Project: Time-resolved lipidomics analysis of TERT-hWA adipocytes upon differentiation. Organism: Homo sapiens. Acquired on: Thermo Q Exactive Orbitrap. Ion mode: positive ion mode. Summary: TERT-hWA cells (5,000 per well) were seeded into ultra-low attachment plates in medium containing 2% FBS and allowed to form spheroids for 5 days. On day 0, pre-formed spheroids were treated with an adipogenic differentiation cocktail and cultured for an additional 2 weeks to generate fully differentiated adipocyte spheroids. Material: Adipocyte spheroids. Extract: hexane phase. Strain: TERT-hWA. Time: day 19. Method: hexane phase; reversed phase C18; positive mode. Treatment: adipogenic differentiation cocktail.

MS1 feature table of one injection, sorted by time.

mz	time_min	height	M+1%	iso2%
456.332	2.30	1.7e4	-	-
407.337	2.35	5.2e4	-	-
346.880	2.35	4.7e4	-	-
498.400	2.35	3.3e4	-	-
485.358	2.35	3.1e4	-	-
454.374	2.35	2.6e4	-	-
309.283	2.35	1.9e4	-	-
530.405	2.39	1.6e5	30	-
323.222	2.39	9.5e4	-	-
628.463	2.39	8.0e4	-	-
429.319	2.39	7.1e4	-	-
369.264	2.39	6.0e4	-	-
334.295	2.39	5.7e4	-	-
507.330	2.39	4.3e4	-	-
463.343	2.39	3.3e4	-	-
318.166	2.39	3.2e4	-	-
294.878	2.39	2.5e4	-	-
406.836	2.39	2.3e4	-	-
346.010	2.39	2.2e4	-	-
256.851	2.39	2.0e4	-	-
348.877	2.39	1.9e4	-	-
287.201	2.39	1.7e4	-	-
584.437	2.44	1.1e5	-	-
463.303	2.44	6.3e4	-	-
307.191	2.44	6.0e4	-	-
385.293	2.44	5.1e4	-	-
280.890	2.44	2.9e4	-	-
410.348	2.44	2.3e4	-	-
253.216	2.44	2.1e4	-	-
330.228	2.44	2.0e4	-	-
283.226	2.44	1.9e4	-	-
275.124	2.44	1.7e4	-	-
323.056	2.44	1.5e4	-	-
419.277	2.48	8.2e4	-	-
294.866	2.48	8.2e4	-	-
300.822	2.48	2.3e4	-	-
270.862	2.48	1.8e4	-	-
348.275	2.48	1.7e4	-	-
283.149	2.48	1.5e4	-	-
340.248	2.53	3.0e5	21	-
319.285	2.53	2.7e5	18	-
397.295	2.53	2.0e5	19	-
308.222	2.53	1.9e5	-	-
540.411	2.53	1.7e5	31	-
305.211	2.53	7.1e4	-	-
311.221	2.53	6.4e4	-	-
776.573	2.53	5.8e4	-	-
309.204	2.53	4.7e4	-	-
314.306	2.53	2.7e4	-	-
271.154	2.53	2.5e4	-	-
274.274	2.53	1.7e4	-	-
375.251	2.57	8.5e4	-	-
732.548	2.57	8.2e4	-	-
265.180	2.57	6.8e4	-	-
341.266	2.57	5.5e4	-	-
353.269	2.57	4.4e4	-	-
296.863	2.57	2.8e4	-	-
442.337	2.57	2.6e4	-	-
746.563	2.57	2.5e4	-	-
324.275	2.57	2.1e4	-	-
286.949	2.57	1.6e4	-	-
360.230	2.62	2.8e5	-	-
496.385	2.62	2.2e5	31	-
444.324	2.62	1.1e5	-	-
415.187	2.62	4.8e4	-	-
352.248	2.62	2.6e4	-	-
521.327	2.62	2.0e4	-	-
276.262	2.62	2.0e4	-	-
537.167	2.62	1.5e4	-	-
264.853	2.62	1.4e4	-	-
354.301	2.67	2.7e5	23	-
326.269	2.67	2.4e5	20	-
332.280	2.67	1.5e5	19	-
331.224	2.67	1.5e5	-	-
688.521	2.67	1.2e5	-	-
287.222	2.67	1.1e5	-	-
526.397	2.67	2.7e4	-	-
366.264	2.67	2.6e4	-	-
365.816	2.67	1.8e4	-	-
321.206	2.67	1.8e4	-	-
271.169	2.67	1.7e4	-	-
360.208	2.67	1.5e4	-	-
452.358	2.71	2.6e5	22	-
644.495	2.71	1.7e5	33	-
486.344	2.71	7.0e4	-	-
702.537	2.71	4.1e4	-	-
514.376	2.71	1.5e4	-	-
600.469	2.75	2.2e5	32	-
658.511	2.75	8.0e4	34	-
299.222	2.75	7.5e4	-	-
472.364	2.75	6.2e4	28	-
285.335	2.75	2.9e4	-	-
442.317	2.80	7.2e4	-	-
295.227	2.80	4.5e4	-	-
340.285	2.80	3.0e4	-	-
470.350	2.80	2.6e4	-	-
428.338	2.85	7.0e4	24	-
436.364	2.85	5.6e4	-	-
554.427	2.85	5.5e4	-	-
336.238	2.85	1.6e4	-	-
283.225	2.85	1.5e4	-	-
408.230	2.89	2.0e5	-	-
412.342	2.89	8.5e4	-	-
321.243	2.89	8.2e4	-	-
384.311	2.89	7.1e4	-	-
588.411	2.89	6.5e4	-	-
615.488	2.89	4.9e4	-	-
287.154	2.89	3.3e4	-	-
285.243	2.89	2.6e4	-	-
344.280	2.89	1.8e4	-	-
451.325	2.89	1.8e4	-	-
290.233	2.89	1.7e4	-	-
293.210	2.89	1.6e4	-	-
648.469	2.93	9.7e4	-	-
398.290	2.93	9.6e4	-	-
426.322	2.93	4.3e4	-	-
324.808	2.93	2.2e4	-	-
368.810	2.93	2.2e4	-	-
380.199	2.93	2.0e4	-	-
254.824	2.93	1.6e4	-	-
311.295	2.93	1.5e4	-	-
392.337	2.98	7.7e4	-	-
571.462	2.98	7.6e4	-	-
510.401	2.98	7.4e4	-	-
544.385	2.98	7.3e4	-	-
344.316	2.98	2.5e4	-	-
394.259	2.98	1.7e4	-	-
604.442	3.02	2.1e5	37	-
323.222	3.02	1.2e5	-	-
386.290	3.02	1.1e5	-	-
356.389	3.02	4.5e4	-	-
346.295	3.02	1.6e4	-	-
430.841	3.07	4.8e4	-	-
391.245	3.07	3.5e4	-	-
407.336	3.07	2.6e4	-	-
566.815	3.07	1.9e4	-	-
500.359	3.11	8.8e4	-	-
466.375	3.11	8.8e4	-	-
307.304	3.11	2.5e4	-	-
287.200	3.11	1.6e4	-	-
363.311	3.16	1.3e5	-	-
485.113	3.16	6.6e4	37	-
258.980	3.16	5.3e4	-	-
336.238	3.16	1.7e4	-	-
320.280	3.20	1.4e5	-	-
348.311	3.20	9.7e4	-	-
530.369	3.20	8.9e4	-	-
329.245	3.20	6.7e4	-	-
445.120	3.20	5.8e4	-	-
297.083	3.20	5.7e4	-	-
289.253	3.20	3.6e4	-	-
462.147	3.20	3.1e4	-	-
404.839	3.20	2.7e4	-	-
396.311	3.20	2.7e4	-	-
537.167	3.20	2.1e4	-	-
305.253	3.20	2.0e4	-	-
281.843	3.20	2.0e4	-	-
372.348	3.20	1.8e4	-	-
414.183	3.24	1.7e5	-	-
334.332	3.24	1.6e5	22	-
456.333	3.24	1.1e5	-	-
422.348	3.24	1.1e5	-	-
299.350	3.24	2.4e4	-	-
332.243	3.24	2.0e4	-	-
273.221	3.24	1.7e4	-	-
319.285	3.29	2.7e5	17	-
450.380	3.29	2.0e4	-	-
298.238	3.29	1.8e4	-	-
329.361	3.33	2.5e4	-	-
543.342	3.33	1.7e4	-	-
436.797	3.33	1.5e4	-	-
344.280	3.33	1.5e4	-	-
292.285	3.38	2.9e5	18	-
452.337	3.38	6.3e4	-	-
356.316	3.38	2.6e4	-	-
253.216	3.38	2.1e4	-	-
412.306	3.42	1.2e5	-	-
420.333	3.42	7.8e4	-	-
500.395	3.42	7.2e4	-	-
440.338	3.42	4.1e4	-	-
259.123	3.42	2.4e4	-	-
378.839	3.42	2.0e4	-	-
458.787	3.42	1.5e4	-	-
378.322	3.46	1.1e5	-	-
371.102	3.46	5.0e4	-	-
466.411	3.46	4.2e4	-	-
659.514	3.46	2.2e4	-	-
352.248	3.46	1.8e4	-	-
440.386	3.46	1.8e4	-	-
362.853	3.51	4.8e4	-	-
457.234	3.51	2.4e4	-	-
368.810	3.51	1.9e4	-	-
342.337	3.51	1.8e4	-	-
348.878	3.51	1.5e4	-	-
348.140	3.51	1.4e4	-	-
360.311	3.56	1.9e5	22	-
372.348	3.56	1.7e4	-	-
378.901	3.56	1.6e4	-	-
258.243	3.56	1.5e4	-	-
315.253	3.60	1.1e5	-	-
380.280	3.60	5.7e4	-	-
396.311	3.60	5.3e4	-	-
337.235	3.60	4.6e4	-	-
335.221	3.60	4.3e4	-	-
301.293	3.60	1.8e4	-	-
560.872	3.60	1.6e4	-	-
251.000	3.60	1.5e4	-	-
456.369	3.64	1.0e5	-	-
456.230	3.64	7.4e4	-	-
368.280	3.64	7.2e4	-	-
565.354	3.64	2.2e4	-	-
472.827	3.64	1.9e4	-	-
280.248	3.64	1.9e4	-	-
513.323	3.64	1.7e4	-	-
395.357	3.69	1.0e5	-	-
450.322	3.69	5.8e4	-	-
334.295	3.69	5.2e4	-	-
362.327	3.69	3.4e4	-	-
760.579	3.69	2.3e4	-	-
368.265	3.69	2.0e4	-	-
290.233	3.69	1.8e4	-	-
606.788	3.69	1.7e4	-	-
476.317	3.74	1.3e5	-	-
422.385	3.74	8.8e4	28	-
683.367	3.74	2.1e4	-	-
510.437	3.74	1.5e4	-	-
716.552	3.78	4.1e4	-	-
269.175	3.78	2.1e4	-	-
318.243	3.78	2.0e4	-	-
267.232	3.78	1.8e4	-	-
285.221	3.82	1.8e4	-	-
288.922	3.87	1.3e5	-	-
304.895	3.87	1.0e5	-	-
672.527	3.87	7.7e4	36	-
409.234	3.87	7.5e4	-	-
682.364	3.87	5.5e4	-	-
414.868	3.87	4.4e4	-	-
352.233	3.87	2.5e4	-	-
384.208	3.87	2.0e4	-	-
283.150	3.87	1.8e4	-	-
350.218	3.87	1.8e4	-	-
384.311	3.91	2.8e5	-	-
378.358	3.91	1.5e5	19	-
412.343	3.91	1.4e5	-	-
654.333	3.91	5.1e4	-	-
422.290	3.91	4.2e4	-	-
444.288	3.91	4.1e4	-	-
304.300	3.91	3.9e4	-	-
429.262	3.91	3.5e4	-	-
303.232	3.91	3.1e4	-	-
420.812	3.91	2.7e4	-	-
290.135	3.91	2.7e4	-	-
453.342	3.91	2.7e4	-	-
293.211	3.91	2.0e4	-	-
495.834	3.91	1.8e4	-	-
346.296	3.91	1.6e4	-	-
628.500	3.96	1.3e5	37	-
320.280	3.96	5.0e4	-	-
377.327	3.96	4.6e4	-	-
398.400	3.96	2.7e4	-	-
488.798	3.96	2.6e4	-	-
335.256	3.96	2.1e4	-	-
552.789	3.96	1.9e4	-	-
457.278	3.96	1.9e4	-	-
576.845	3.96	1.8e4	-	-
283.226	3.96	1.8e4	-	-
374.269	4.00	2.5e5	-	-
402.301	4.00	2.0e5	-	-
584.474	4.00	1.7e5	39	-
372.882	4.00	7.4e4	-	-
356.910	4.00	6.5e4	-	-
351.330	4.00	6.4e4	-	-
751.382	4.00	1.9e4	-	-
454.329	4.00	1.8e4	-	-
440.870	4.05	5.7e4	-	-
369.384	4.05	2.8e4	-	-
422.809	4.05	2.0e4	-	-
256.851	4.05	1.8e4	-	-
356.353	4.09	4.4e4	-	-
401.411	4.09	2.5e4	-	-
540.448	4.14	2.5e5	33	-
389.209	4.14	6.3e4	-	-
350.822	4.14	3.3e4	-	-
394.294	4.14	2.8e4	-	-
349.237	4.14	2.4e4	-	-
645.466	4.18	6.1e4	-	-
261.222	4.18	2.8e4	-	-
537.167	4.18	1.6e4	-	-
623.453	4.23	7.0e4	71	-
291.872	4.23	2.2e4	-	-
457.234	4.23	2.1e4	-	-
371.102	4.27	1.5e5	26	15
601.440	4.27	1.0e5	69	-
537.150	4.27	6.6e4	56	35
559.132	4.27	3.4e4	-	-
271.115	4.27	1.9e4	-	-
579.427	4.32	1.4e5	52	-
358.332	4.32	7.7e4	-	-
330.300	4.32	5.0e4	-	-
506.329	4.32	2.8e4	-	-
335.256	4.32	2.0e4	-	-
557.414	4.41	1.3e5	69	-
458.787	4.41	1.7e4	-	-
535.401	4.45	1.8e5	51	-
282.279	4.45	9.3e4	-	-
391.342	4.45	5.5e4	-	-
368.265	4.45	2.0e4	-	-
629.370	4.45	2.0e4	-	-
513.388	4.49	1.9e5	48	-
460.269	4.49	8.6e4	-	-
266.850	4.49	2.0e4	-	-
264.853	4.49	1.8e4	-	-
425.305	4.54	4.0e4	-	-
436.366	4.54	2.9e4	-	-
576.845	4.54	2.3e4	-	-
552.789	4.54	2.3e4	-	-
392.374	4.58	1.7e5	18	-
491.374	4.58	1.6e5	49	-
347.316	4.58	9.1e4	-	-
482.856	4.58	4.0e4	-	-
498.277	4.58	3.8e4	-	-
278.269	4.58	2.6e4	-	-
488.799	4.58	2.0e4	-	-
324.275	4.58	1.9e4	-	-
494.173	4.67	1.4e5	-	-
408.311	4.67	1.4e5	27	-
393.290	4.67	1.3e5	-	-
431.384	4.67	1.1e5	-	-
469.362	4.67	9.6e4	69	-
385.235	4.67	5.2e4	-	-
422.304	4.67	2.8e4	-	-
470.246	4.67	2.4e4	-	-
296.863	4.67	2.1e4	-	-
348.347	4.71	1.6e5	-	-
447.349	4.71	7.7e4	-	-
876.662	4.71	5.3e4	-	-
325.271	4.71	5.3e4	-	-
375.844	4.71	2.2e4	-	-
317.886	4.71	2.1e4	-	-
303.290	4.76	1.4e5	-	-
374.222	4.76	1.3e5	-	-
832.636	4.76	6.9e4	-	-
566.815	4.76	2.8e4	-	-
354.249	4.76	2.6e4	-	-
330.264	4.76	2.5e4	-	-
550.844	4.76	2.4e4	-	-
372.347	4.76	2.4e4	-	-
450.380	4.80	2.9e4	-	-
788.537	4.80	2.3e4	-	-
320.207	4.80	2.1e4	-	-
472.379	4.85	6.1e4	-	-
295.957	4.85	2.7e4	-	-
744.510	4.85	2.3e4	-	-
363.253	4.89	1.1e5	-	-
788.609	4.89	5.6e4	-	-
305.252	4.89	2.8e4	-	-
283.151	4.89	2.3e4	-	-
283.226	4.89	2.1e4	-	-
356.280	4.94	1.1e5	24	-
744.583	4.94	7.2e4	-	-
326.305	4.94	2.9e4	-	-
390.799	4.94	2.4e4	-	-
431.384	4.98	1.1e5	-	-
384.347	4.98	1.1e5	27	-
519.372	4.98	4.3e4	-	-
955.497	4.98	3.2e4	-	-
328.285	4.98	2.7e4	-	-
429.406	5.03	1.3e5	32	-
406.329	5.03	1.2e5	34	-
464.127	5.03	8.5e4	-	-
700.557	5.03	7.9e4	-	-
927.502	5.03	5.5e4	-	-
424.897	5.03	5.4e4	-	-
911.528	5.03	3.4e4	-	-
264.853	5.03	2.3e4	-	-
543.341	5.03	2.1e4	-	-
348.825	5.07	4.8e4	-	-
377.269	5.07	4.7e4	-	-
703.508	5.07	3.7e4	-	-
422.304	5.07	2.7e4	-	-
725.521	5.07	2.7e4	-	-
283.175	5.07	2.3e4	-	-
280.248	5.07	2.1e4	-	-
656.531	5.12	7.4e4	-	-
406.352	5.12	3.8e4	-	-
323.189	5.12	2.6e4	-	-
434.326	5.12	2.4e4	-	-
474.771	5.12	2.0e4	-	-
317.305	5.17	1.2e5	-	-
362.363	5.17	6.6e4	-	-
659.482	5.17	4.5e4	84	-
340.394	5.17	4.5e4	-	-
928.506	5.17	4.3e4	-	-
365.266	5.17	4.1e4	-	-
339.288	5.17	3.7e4	-	-
906.573	5.17	3.0e4	-	-
441.788	5.17	3.0e4	-	-
418.810	5.17	2.9e4	-	-
299.258	5.17	2.6e4	-	-
612.505	5.21	6.3e4	-	-
